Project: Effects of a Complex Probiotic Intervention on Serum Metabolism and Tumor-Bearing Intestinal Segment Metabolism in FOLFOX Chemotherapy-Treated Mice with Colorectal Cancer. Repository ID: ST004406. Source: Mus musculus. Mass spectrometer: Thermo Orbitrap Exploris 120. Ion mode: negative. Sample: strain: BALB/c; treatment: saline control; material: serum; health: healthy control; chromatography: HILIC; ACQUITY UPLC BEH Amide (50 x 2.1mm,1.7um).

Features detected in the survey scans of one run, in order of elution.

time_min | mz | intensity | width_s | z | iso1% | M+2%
3.95 | 104.035 | 1.1e5 | 4 | - | - | -
3.95 | 240.064 | 8.9e4 | 3 | - | - | -
3.95 | 321.063 | 5.3e4 | 7 | - | - | -
3.95 | 330.031 | 4.2e4 | 19 | - | - | -
3.95 | 426.960 | 3.3e4 | 19 | - | - | -
3.95 | 147.963 | 3.1e4 | 19 | - | - | -
3.95 | 173.957 | 2.4e4 | 19 | - | - | -
3.95 | 320.047 | 2.1e4 | 18 | - | - | -
3.96 | 360.989 | 2.1e4 | 12 | - | - | -
3.99 | 198.017 | 1.0e5 | 3 | - | - | -
3.99 | 167.931 | 3.4e4 | 19 | - | - | -
3.99 | 146.958 | 3.1e4 | 14 | - | - | -
3.99 | 381.008 | 2.3e4 | 13 | - | - | -
4.00 | 239.114 | 1.4e6 | 4 | 1 | 10 | -
4.00 | 324.092 | 3.9e5 | 4 | 1 | 10 | -
4.00 | 343.099 | 6.0e4 | 4 | - | - | -
4.00 | 485.123 | 3.4e4 | 3 | - | - | -
4.00 | 425.102 | 2.9e4 | 3 | - | - | -
4.00 | 232.070 | 2.8e4 | 3 | - | - | -
4.00 | 507.105 | 2.4e4 | 4 | - | - | -
4.02 | 133.014 | 3.5e5 | 3 | - | - | -
4.02 | 321.117 | 1.4e5 | 4 | - | - | -
4.02 | 278.000 | 1.2e5 | 20 | - | - | -
4.02 | 403.120 | 2.9e4 | 3 | - | - | -
4.02 | 386.032 | 2.4e4 | 3 | - | - | -
4.02 | 567.126 | 2.0e4 | 3 | - | - | -
4.03 | 141.017 | 9.8e5 | 3 | - | - | -
4.03 | 146.959 | 2.9e4 | 8 | - | - | -
4.04 | 162.939 | 3.7e4 | 19 | - | - | -
4.04 | 508.963 | 3.1e4 | 12 | - | - | -
4.04 | 442.992 | 2.2e4 | 19 | - | - | -
4.06 | 344.957 | 3.6e4 | 12 | - | - | -
4.06 | 590.966 | 2.4e4 | 13 | - | - | -
4.07 | 225.099 | 4.1e5 | 4 | 1 | 10 | 3
4.07 | 310.076 | 7.2e4 | 3 | - | - | -
4.07 | 232.978 | 3.6e4 | 18 | - | - | -
4.07 | 262.955 | 2.9e4 | 13 | - | - | -
4.07 | 463.011 | 2.3e4 | 19 | - | - | -
4.08 | 133.014 | 4.9e5 | 4 | - | - | -
4.08 | 355.977 | 3.6e4 | 15 | - | - | -
4.11 | 141.016 | 1.7e6 | 3 | - | - | -
4.12 | 195.926 | 1.5e6 | 3 | - | - | -
4.12 | 176.916 | 1.1e6 | 3 | - | - | -
4.12 | 88.988 | 5.9e5 | 2 | - | - | -
4.12 | 118.942 | 3.1e5 | 4 | - | - | -
4.12 | 79.957 | 2.3e5 | 3 | - | - | -
4.12 | 218.904 | 2.2e5 | 3 | - | - | -
4.12 | 198.918 | 2.0e5 | 3 | - | - | -
4.12 | 330.839 | 1.6e5 | 3 | - | - | -
4.12 | 488.754 | 1.0e5 | 3 | - | - | -
4.12 | 304.235 | 8.9e4 | 68 | - | - | -
4.12 | 98.024 | 6.8e4 | 5 | - | - | -
4.12 | 294.886 | 6.5e4 | 3 | - | - | -
4.12 | 196.910 | 5.6e4 | 4 | - | - | -
4.12 | 254.220 | 5.2e4 | 19 | - | - | -
4.12 | 223.027 | 4.0e4 | 5 | - | - | -
4.12 | 418.324 | 3.5e4 | 5 | - | - | -
4.12 | 299.258 | 3.3e4 | 14 | - | - | -
4.12 | 222.069 | 3.0e4 | 5 | - | - | -
4.12 | 160.061 | 3.0e4 | 6 | - | - | -
4.12 | 157.123 | 2.7e4 | 6 | - | - | -
4.12 | 133.106 | 2.5e4 | 9 | - | - | -
4.12 | 199.133 | 2.5e4 | 5 | - | - | -
4.12 | 297.279 | 2.3e4 | 14 | - | - | -
4.12 | 270.251 | 2.2e4 | 13 | - | - | -
4.12 | 127.897 | 2.1e4 | 9 | - | - | -
4.12 | 111.000 | 2.0e4 | 6 | - | - | -
4.12 | 135.045 | 2.0e4 | 6 | - | - | -
4.14 | 89.024 | 1.7e6 | 5 | 1 | 4 | -
4.14 | 236.883 | 1.2e6 | 2 | - | - | -
4.14 | 336.857 | 1.2e6 | 4 | - | - | -
4.14 | 254.893 | 8.9e5 | 3 | - | - | -
4.14 | 456.806 | 7.9e5 | 3 | - | - | -
4.14 | 101.024 | 5.8e5 | 5 | 1 | 5 | -
4.14 | 97.959 | 5.1e5 | 3 | - | - | -
4.14 | 259.838 | 4.8e5 | 3 | - | - | -
4.14 | 472.780 | 4.6e5 | 3 | - | - | -
4.14 | 314.875 | 4.3e5 | 3 | - | - | -
4.14 | 352.831 | 3.2e5 | 3 | - | - | -
4.14 | 232.882 | 3.0e5 | 3 | - | - | -
4.14 | 103.040 | 2.9e5 | 5 | - | - | -
4.14 | 292.894 | 2.5e5 | 2 | - | - | -
4.14 | 73.029 | 2.5e5 | 5 | - | - | -
4.14 | 314.859 | 2.3e5 | 4 | - | - | -
4.14 | 179.882 | 2.0e5 | 3 | - | - | -
4.14 | 116.071 | 1.9e5 | 6 | - | - | -
4.14 | 130.087 | 1.8e5 | 5 | - | - | -
4.14 | 112.051 | 1.5e5 | 5 | - | - | -
4.14 | 338.853 | 1.5e5 | 3 | - | - | -
4.14 | 327.232 | 1.5e5 | 19 | 1 | 22 | -
4.14 | 458.802 | 1.4e5 | 3 | - | - | -
4.14 | 123.902 | 1.3e5 | 5 | - | - | -
4.14 | 88.040 | 1.2e5 | 5 | - | - | -
4.14 | 578.752 | 1.1e5 | 3 | - | - | -
4.14 | 113.024 | 1.0e5 | 6 | - | - | -
4.14 | 131.034 | 8.2e4 | 7 | - | - | -
4.14 | 112.985 | 8.1e4 | 5 | - | - | -
4.14 | 178.963 | 7.9e4 | 4 | - | - | -
4.14 | 114.056 | 7.3e4 | 6 | - | - | -
4.14 | 119.035 | 7.0e4 | 6 | - | - | -
4.14 | 143.034 | 7.0e4 | 21 | - | - | -
4.14 | 121.029 | 6.8e4 | 7 | - | - | -
4.14 | 128.035 | 6.4e4 | 6 | - | - | -
4.14 | 71.014 | 6.1e4 | 5 | - | - | -
4.14 | 90.009 | 6.0e4 | 5 | - | - | -
4.14 | 125.899 | 5.9e4 | 5 | - | - | -
4.14 | 102.056 | 5.7e4 | 5 | - | - | -
4.14 | 75.008 | 5.4e4 | 5 | - | - | -
4.14 | 111.020 | 5.0e4 | 5 | - | - | -
4.14 | 87.008 | 4.5e4 | 6 | - | - | -
4.14 | 142.050 | 4.3e4 | 7 | - | - | -
4.14 | 316.856 | 4.1e4 | 3 | - | - | -
4.14 | 285.270 | 4.1e4 | 13 | - | - | -
4.14 | 116.035 | 4.0e4 | 7 | - | - | -
4.14 | 112.040 | 3.9e4 | 6 | - | - | -
4.14 | 199.170 | 3.8e4 | 5 | - | - | -
4.14 | 129.055 | 3.8e4 | 5 | - | - | -
4.14 | 130.050 | 3.4e4 | 6 | - | - | -
4.14 | 174.988 | 2.7e4 | 5 | - | - | -
4.14 | 228.160 | 2.6e4 | 3 | - | - | -
4.14 | 110.024 | 2.3e4 | 9 | - | - | -
4.14 | 293.211 | 2.3e4 | 6 | - | - | -
4.15 | 576.755 | 4.5e5 | 4 | - | - | -
4.15 | 592.729 | 3.3e5 | 4 | - | - | -
4.15 | 158.993 | 2.9e5 | 6 | - | - | -
4.15 | 696.703 | 2.4e5 | 3 | - | - | -
4.15 | 96.964 | 2.2e5 | 4 | - | - | -
4.15 | 312.880 | 1.2e5 | 4 | - | - | -
4.15 | 594.726 | 1.1e5 | 4 | - | - | -
4.15 | 272.918 | 1.0e5 | 3 | - | - | -
4.15 | 608.703 | 1.0e5 | 3 | - | - | -
4.15 | 728.652 | 9.1e4 | 3 | - | - | -
4.15 | 690.690 | 8.6e4 | 3 | - | - | -
4.15 | 698.701 | 6.7e4 | 3 | - | - | -
4.15 | 103.003 | 6.3e4 | 7 | - | - | -
4.15 | 251.866 | 6.3e4 | 3 | - | - | -
4.15 | 256.960 | 5.5e4 | 5 | - | - | -
4.15 | 332.887 | 5.4e4 | 4 | - | - | -
4.15 | 171.910 | 5.0e4 | 6 | - | - | -
4.15 | 125.024 | 4.1e4 | 6 | - | - | -
4.15 | 286.971 | 3.8e4 | 5 | - | - | -
4.15 | 500.771 | 3.7e4 | 5 | - | - | -
4.15 | 636.692 | 2.8e4 | 5 | - | - | -
4.15 | 177.040 | 2.6e4 | 7 | - | - | -
4.15 | 162.982 | 2.5e4 | 8 | - | - | -
4.15 | 239.059 | 2.3e4 | 8 | - | - | -
4.15 | 146.024 | 2.2e4 | 6 | - | - | -
4.15 | 157.086 | 2.1e4 | 6 | - | - | -
4.16 | 330.891 | 4.8e5 | 4 | - | - | -
4.16 | 254.910 | 4.4e5 | 2 | - | - | -
4.16 | 253.913 | 4.4e5 | 2 | 1 | 17 | -
4.16 | 270.925 | 3.5e5 | 3 | - | - | -
4.16 | 312.855 | 3.4e5 | 5 | - | - | -
4.16 | 310.854 | 2.3e5 | 5 | - | - | -
4.16 | 348.902 | 2.3e5 | 4 | - | - | -
4.16 | 135.029 | 2.1e5 | 3 | - | - | -
4.16 | 309.855 | 2.0e5 | 5 | - | - | -
4.16 | 207.014 | 1.7e5 | 3 | - | - | -
4.16 | 260.872 | 1.6e5 | 6 | - | - | -
4.16 | 274.103 | 1.6e5 | 4 | - | - | -
4.16 | 311.855 | 1.5e5 | 5 | - | - | -
4.16 | 240.870 | 1.5e5 | 6 | - | - | -
4.16 | 392.922 | 1.5e5 | 5 | - | - | -
4.16 | 308.854 | 1.3e5 | 5 | - | - | -
4.16 | 408.868 | 1.1e5 | 4 | - | - | -
4.16 | 314.946 | 9.8e4 | 5 | - | - | -
4.16 | 238.891 | 9.7e4 | 5 | - | - | -
4.16 | 298.915 | 9.4e4 | 2 | - | - | -
4.16 | 116.982 | 8.3e4 | 5 | - | - | -
4.16 | 236.870 | 6.6e4 | 5 | - | - | -
4.16 | 391.926 | 6.4e4 | 5 | - | - | -
4.16 | 242.872 | 5.8e4 | 5 | - | - | -
4.16 | 426.877 | 5.6e4 | 5 | - | - | -
4.16 | 281.239 | 5.1e4 | 6 | - | - | -
4.16 | 181.937 | 4.8e4 | 9 | - | - | -
4.16 | 313.949 | 4.5e4 | 5 | - | - | -
4.16 | 418.777 | 3.7e4 | 5 | - | - | -
4.16 | 434.864 | 3.5e4 | 4 | - | - | -
4.16 | 233.077 | 2.1e4 | 6 | - | - | -
4.16 | 117.055 | 2.0e4 | 9 | - | - | -
4.17 | 88.988 | 1.8e6 | 5 | 1 | 2 | -
4.17 | 287.952 | 1.8e6 | 3 | - | - | -
4.17 | 366.926 | 1.5e6 | 3 | 1 | 19 | 9
4.17 | 210.972 | 9.2e5 | 38 | - | - | -
4.17 | 289.948 | 7.9e5 | 4 | 1 | 16 | -
4.17 | 330.996 | 7.0e5 | 4 | 1 | 13 | -
4.17 | 348.915 | 5.9e5 | 3 | - | - | -
4.17 | 272.882 | 5.7e5 | 3 | - | - | -
4.17 | 269.942 | 5.6e5 | 5 | - | - | -
4.17 | 290.946 | 4.2e5 | 3 | - | - | -
4.17 | 282.975 | 3.7e5 | 5 | - | - | -
4.17 | 198.953 | 3.7e5 | 4 | - | - | -
4.17 | 314.964 | 3.5e5 | 2 | - | - | -
4.17 | 365.930 | 3.5e5 | 2 | - | - | -
4.17 | 312.985 | 2.6e5 | 4 | - | - | -
4.17 | 271.938 | 2.6e5 | 3 | - | - | -
4.17 | 444.903 | 2.1e5 | 2 | 1 | 25 | -
4.17 | 177.003 | 2.1e5 | 5 | - | - | -
4.17 | 209.975 | 2.0e5 | 38 | - | - | -
4.17 | 329.999 | 1.9e5 | 4 | - | - | -
